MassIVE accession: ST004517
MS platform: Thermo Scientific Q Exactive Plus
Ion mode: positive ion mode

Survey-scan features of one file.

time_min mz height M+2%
11.85 571.291 2.4e6 -
11.85 505.252 1.1e6 -
11.85 364.194 9.7e5 -
11.85 483.238 8.0e5 -
11.85 562.778 7.8e5 -
11.85 584.791 6.7e5 -
11.85 554.265 5.5e5 -
11.85 576.278 4.6e5 -
11.86 615.317 2.2e6 -
11.86 412.291 2.1e6 -
11.86 637.330 2.1e6 -
11.86 659.343 1.8e6 -
11.86 527.265 1.3e6 -
11.86 606.804 6.4e5 -
11.86 395.264 6.3e5 -
11.86 628.817 5.6e5 -
11.86 518.751 4.8e5 -
11.86 620.304 4.5e5 -
11.88 420.228 3.9e6 -
11.88 681.356 1.5e6 -
11.88 703.369 1.3e6 -
11.88 303.170 1.2e6 -
11.88 725.382 1.1e6 -
11.88 747.395 9.8e5 -
11.88 295.144 9.5e5 -
11.88 575.372 5.9e5 -
11.88 650.831 4.7e5 -
11.88 672.844 4.6e5 -
11.88 291.170 4.4e5 -
11.89 318.300 2.3e6 -
11.89 769.408 8.6e5 -
11.89 813.433 6.4e5 -
11.89 791.421 6.2e5 -
11.89 835.447 5.6e5 -
11.89 578.281 4.9e5 -
11.89 600.293 4.6e5 -
11.90 250.178 7.9e5 -
11.90 621.678 7.0e5 -
11.90 501.382 6.5e5 -
11.90 709.729 5.2e5 -
11.90 622.308 4.6e5 -
11.92 483.352 7.8e5 -
11.92 607.003 7.4e5 -
11.92 665.704 6.6e5 -
11.92 651.028 6.5e5 -
11.92 647.123 6.1e5 -
11.92 592.326 5.9e5 -
11.92 680.378 5.5e5 -
11.92 577.652 5.5e5 -
11.92 636.353 5.3e5 -
11.92 636.116 5.2e5 -
11.92 658.130 5.1e5 -
11.92 695.054 4.9e5 -
11.92 691.149 4.6e5 -
11.92 724.407 4.3e5 -
11.93 562.977 4.8e5 -
11.93 625.110 4.7e5 -
11.94 357.279 1.1e6 -
11.96 670.361 6.3e5 -
11.97 500.379 3.3e6 -
11.97 343.295 2.3e6 -
11.97 110.522 1.2e6 -
11.97 99.013 8.7e5 -
11.97 514.358 6.9e5 -
11.97 655.688 6.2e5 -
11.97 610.331 5.1e5 -
11.98 450.238 1.8e6 -
11.98 187.126 1.2e6 -
11.98 374.198 8.8e5 -
11.98 111.522 8.5e5 -
11.98 100.076 7.1e5 -
11.98 697.898 5.5e5 -
11.98 107.517 5.4e5 -
11.98 212.237 5.2e5 -
12.00 373.273 4.4e6 -
12.00 738.421 6.0e5 -
12.00 392.287 5.5e5 -
12.02 389.268 7.3e5 -
12.03 334.295 4.3e6 -
12.03 338.217 1.6e6 -
12.03 717.410 5.1e5 -
12.03 757.443 4.9e5 -
12.05 738.429 4.9e5 -
12.06 426.306 1.6e6 -
12.07 357.278 2.6e6 -
12.07 409.279 6.3e5 -
12.07 479.337 4.4e5 -
12.09 403.320 3.8e6 -
12.09 456.368 3.2e6 -
12.09 385.310 2.1e6 -
12.09 135.080 2.0e6 -
12.09 421.331 7.0e5 -
12.10 498.363 7.8e5 -
12.11 353.247 1.6e6 -
12.11 371.258 9.6e5 -
12.11 424.305 5.3e5 -
12.12 254.248 6.4e5 -
12.14 629.313 5.6e5 -
12.14 607.300 5.5e5 -
12.14 651.326 4.5e5 -
12.18 357.279 4.5e6 -
12.18 431.315 9.3e5 -
12.18 401.339 5.8e5 -
12.19 332.316 2.4e6 -
12.19 110.522 2.1e6 -
12.19 99.014 1.6e6 -
12.22 371.257 2.8e6 -
12.22 424.305 2.2e6 -
12.22 246.121 1.9e6 -
12.22 319.190 1.4e6 -
12.22 418.212 1.3e6 -
12.22 747.419 8.1e5 -
12.22 679.385 5.8e5 -
12.22 547.267 5.1e5 -
12.23 90.951 3.8e6 -
12.23 504.240 3.3e6 28
12.23 92.731 3.1e6 -
12.23 337.252 2.8e6 -
12.23 436.254 2.5e6 -
12.23 91.054 2.1e6 -
12.23 105.070 2.0e6 -
12.23 119.085 1.5e6 -
12.23 92.843 1.5e6 -
12.23 145.101 1.5e6 -
12.23 128.062 1.2e6 -
12.23 744.423 1.1e6 -
12.23 107.085 9.1e5 -
12.23 665.375 8.0e5 -
12.23 93.317 7.3e5 -
12.23 147.117 6.3e5 -
12.23 109.101 4.8e5 -
12.23 545.242 4.8e5 -
12.23 509.219 4.8e5 -
12.24 90.839 2.2e6 -
12.24 200.237 1.9e6 -
12.24 750.416 9.5e5 -
12.24 794.443 5.4e5 -
12.25 463.213 3.2e6 -
12.25 728.153 1.4e6 -
12.25 717.395 1.4e6 -
12.25 695.132 1.3e6 -
12.25 706.390 1.1e6 -
12.25 695.383 9.9e5 -
12.25 706.139 9.3e5 -
12.27 256.263 2.2e6 -
12.27 684.126 9.2e5 -
12.27 662.113 7.7e5 -
12.27 450.320 7.4e5 -
12.27 847.454 6.8e5 -
12.27 861.796 5.8e5 -
12.27 802.449 4.4e5 -
12.28 818.104 9.6e5 -
12.28 803.428 7.9e5 -
12.28 832.443 6.8e5 -
12.28 424.290 6.4e5 -
12.28 431.315 5.3e5 -
12.28 650.855 4.6e5 -
12.28 862.464 4.5e5 -
12.29 773.742 7.0e5 -
12.29 774.412 6.8e5 -
12.29 788.418 5.6e5 -
12.31 401.341 1.2e6 -
12.31 744.392 1.1e6 -
12.31 729.717 9.5e5 -
12.31 383.330 9.4e5 -
12.31 450.238 8.1e5 -
12.31 759.067 7.4e5 -
12.31 389.268 6.3e5 -
12.31 419.352 4.9e5 -
12.32 417.336 4.0e6 -
12.32 339.268 3.3e6 -
12.32 488.245 2.5e6 -
12.32 470.383 2.3e6 -
12.32 529.271 1.8e6 -
12.32 685.691 1.6e6 -
12.32 431.276 1.5e6 -
12.32 878.670 1.3e6 -
12.32 381.315 1.3e6 -
12.32 715.041 1.3e6 -
12.32 475.339 1.2e6 -
12.32 302.269 1.2e6 -
12.32 861.643 1.1e6 -
12.32 332.316 1.1e6 -
12.32 700.366 1.0e6 -
12.32 453.357 9.0e5 -
12.32 258.279 8.8e5 -
12.32 435.346 8.5e5 -
12.32 304.284 7.3e5 -
12.32 247.129 7.1e5 -
12.32 749.386 5.3e5 -
12.32 734.711 5.0e5 -
12.32 646.473 4.7e5 -
12.33 387.321 2.0e6 -
12.33 244.263 1.5e6 -
12.33 671.015 1.0e6 -
12.33 656.341 9.2e5 -
12.33 931.467 8.0e5 -
12.33 572.400 6.6e5 39
12.33 953.983 5.0e5 -
12.33 602.446 4.4e5 -
12.35 470.332 4.2e6 4
12.35 558.420 3.9e6 6
12.35 541.393 1.1e6 -
12.35 887.442 1.0e6 -
12.35 909.455 9.6e5 -
12.35 568.144 8.9e5 -
12.35 641.665 8.7e5 -
12.35 627.324 6.6e5 -
12.35 193.049 6.6e5 -
12.35 551.117 5.9e5 -
12.35 675.675 5.8e5 -
12.35 690.686 5.4e5 -
12.35 464.332 5.1e5 -
12.35 705.360 5.0e5 -
12.35 442.319 5.0e5 -
12.35 530.371 4.6e5 -
12.36 821.402 1.3e6 -
12.36 843.416 1.2e6 -
12.36 865.428 1.0e6 -
12.36 453.305 9.3e5 -
12.36 612.314 7.1e5 -
12.36 172.169 4.7e5 -
12.36 486.344 4.6e5 -
12.37 777.377 1.6e6 -
12.37 799.390 1.4e6 -
12.37 214.253 7.4e5 -
12.39 711.337 2.3e6 -
12.39 733.350 2.0e6 -
12.39 755.363 1.9e6 -
12.39 806.379 5.5e5 -
12.39 702.824 5.2e5 -
12.40 647.252 3.7e6 17
12.40 595.144 3.7e6 -
12.40 667.311 3.0e6 -
12.40 612.170 2.8e6 -
12.40 645.298 2.7e6 -
12.40 689.324 2.5e6 -
12.40 615.314 2.3e6 -
12.40 344.643 2.0e6 -
12.40 324.130 1.8e6 -
12.40 591.317 1.7e6 -
12.40 303.169 1.6e6 -
12.40 577.133 1.3e6 -
12.40 382.243 1.1e6 -
12.40 180.102 9.8e5 -
12.40 762.353 9.4e5 -
12.40 149.023 9.0e5 -
12.40 468.247 8.6e5 -
12.40 740.340 8.4e5 -
12.40 690.089 7.6e5 -
12.40 784.366 6.9e5 -
12.40 291.170 6.7e5 -
12.40 658.799 6.6e5 -
12.40 286.274 6.1e5 -
12.40 628.272 5.2e5 -
12.41 623.285 1.5e6 -
12.41 251.128 1.5e6 -
12.41 453.336 9.4e5 -
12.41 718.327 7.6e5 -
12.41 674.300 6.7e5 -
12.41 696.314 6.4e5 -
12.41 1096.458 6.0e5 -
12.41 333.135 5.0e5 -
12.43 639.170 1.5e6 -
12.43 656.196 1.4e6 -
12.43 964.379 1.2e6 -
12.43 579.259 9.6e5 -
12.43 744.248 9.4e5 -
12.43 1008.406 9.2e5 -
12.43 621.159 9.0e5 -
12.43 1052.431 8.9e5 -
12.43 367.562 8.4e5 -
12.43 601.272 8.0e5 -
12.43 652.287 7.7e5 -
12.43 557.246 7.5e5 -
12.43 661.152 5.8e5 -
12.43 630.275 5.2e5 -
12.43 700.223 5.2e5 -
12.44 876.327 1.3e6 -
12.44 920.352 1.1e6 -
12.44 832.301 1.1e6 -
12.44 788.275 9.0e5 -
12.44 410.238 7.2e5 -
12.45 277.143 4.9e5 -
12.46 110.522 3.1e6 -
12.46 357.311 1.0e6 -
12.46 272.295 8.5e5 -
12.46 131.974 7.3e5 -
12.46 258.134 6.1e5 -
12.48 453.357 3.7e6 -
12.48 343.263 2.0e6 -
12.48 325.252 9.1e5 -
12.48 341.258 7.9e5 -
12.48 435.346 6.6e5 -
12.48 272.258 5.7e5 -
12.49 437.193 2.2e6 -
12.49 135.080 5.4e5 -
12.49 401.305 5.3e5 -
12.50 484.347 2.2e6 -
12.50 305.211 9.7e5 -
12.50 508.362 4.8e5 -
12.52 297.242 2.1e6 -
12.52 315.253 2.0e6 -
12.52 298.274 1.9e6 -
12.52 401.337 1.9e6 -
12.52 556.405 1.1e6 -
12.52 111.968 1.0e6 -
12.52 279.232 1.0e6 -
12.52 467.321 6.4e5 -
12.53 286.143 3.2e6 -
12.53 396.259 3.1e6 -
12.53 99.014 2.4e6 -
12.53 97.514 2.3e6 -
12.53 159.969 1.3e6 -
12.53 115.964 1.3e6 -
12.53 98.013 1.1e6 -
12.53 237.232 6.0e5 -
12.54 327.008 2.3e6 101
12.56 346.331 2.7e6 -
12.56 286.310 2.6e6 -
12.56 331.002 6.7e5 -
12.56 130.521 5.5e5 -
12.57 431.315 1.0e6 -
12.57 484.363 9.8e5 -
12.57 255.195 8.7e5 -
12.57 287.888 6.9e5 -
12.57 117.959 5.0e5 -
12.58 109.022 2.5e6 -
12.58 258.279 7.3e5 -
12.58 468.316 7.0e5 -
12.58 390.357 6.0e5 -
12.58 581.405 5.1e5 -
12.59 110.522 3.2e6 -
12.59 371.326 1.4e6 -
12.59 357.278 1.3e6 -
12.59 152.995 9.6e5 -
12.59 90.507 9.4e5 -
12.59 537.378 5.1e5 -
12.59 559.392 4.9e5 -
12.59 158.986 4.6e5 -
12.61 264.132 3.3e6 -
12.61 255.126 2.1e6 -
12.61 355.263 1.1e6 -
12.61 234.613 9.3e5 -
12.61 243.618 7.6e5 -
12.61 515.365 5.6e5 -
12.61 493.352 5.3e5 -
12.62 360.310 2.4e6 -
12.62 376.259 2.4e6 -
12.62 486.229 1.4e6 -
12.62 508.362 1.3e6 -
12.62 265.132 8.5e5 -
12.62 471.339 6.5e5 -
12.62 449.326 6.5e5 -
12.62 316.284 6.5e5 -
12.62 417.336 6.3e5 -
12.63 427.314 5.0e5 -
12.65 376.305 2.5e6 -
12.65 184.985 1.1e6 -
12.66 141.958 3.4e6 4
12.66 110.522 3.2e6 -
12.66 387.192 2.0e6 -
12.66 299.269 8.6e5 -
12.66 180.990 4.6e5 -
12.67 200.995 1.4e6 -
12.67 660.488 4.9e5 -
12.68 322.274 2.4e6 -
12.68 490.170 1.9e6 -
12.68 473.143 1.4e6 -
12.68 630.441 7.8e5 -
12.68 328.915 7.2e5 -
12.68 634.379 4.9e5 -
12.70 135.079 9.4e5 -
12.70 482.331 7.7e5 -
12.71 714.492 1.9e6 -
12.71 599.435 1.2e6 -
12.71 700.477 1.1e6 -
12.71 621.417 5.5e5 -
12.72 397.200 4.4e6 -
12.72 649.272 4.3e6 -
12.72 429.117 4.0e6 -
12.72 94.048 3.0e6 -
12.72 515.135 2.6e6 21
12.72 295.117 2.5e6 -
12.72 244.074 2.5e6 -
12.72 446.144 2.5e6 -
12.72 165.075 2.3e6 -
12.72 107.085 2.3e6 -
12.72 883.333 2.0e6 -
12.72 91.054 1.9e6 -
12.72 490.352 1.8e6 -
12.72 458.253 1.7e6 -
12.72 133.065 1.7e6 -
12.72 94.159 1.5e6 -
12.72 335.057 1.4e6 -
12.72 449.124 1.4e6 -
12.72 264.587 1.3e6 -
12.72 511.347 1.2e6 -
12.72 256.582 1.2e6 -
12.72 276.095 1.0e6 -
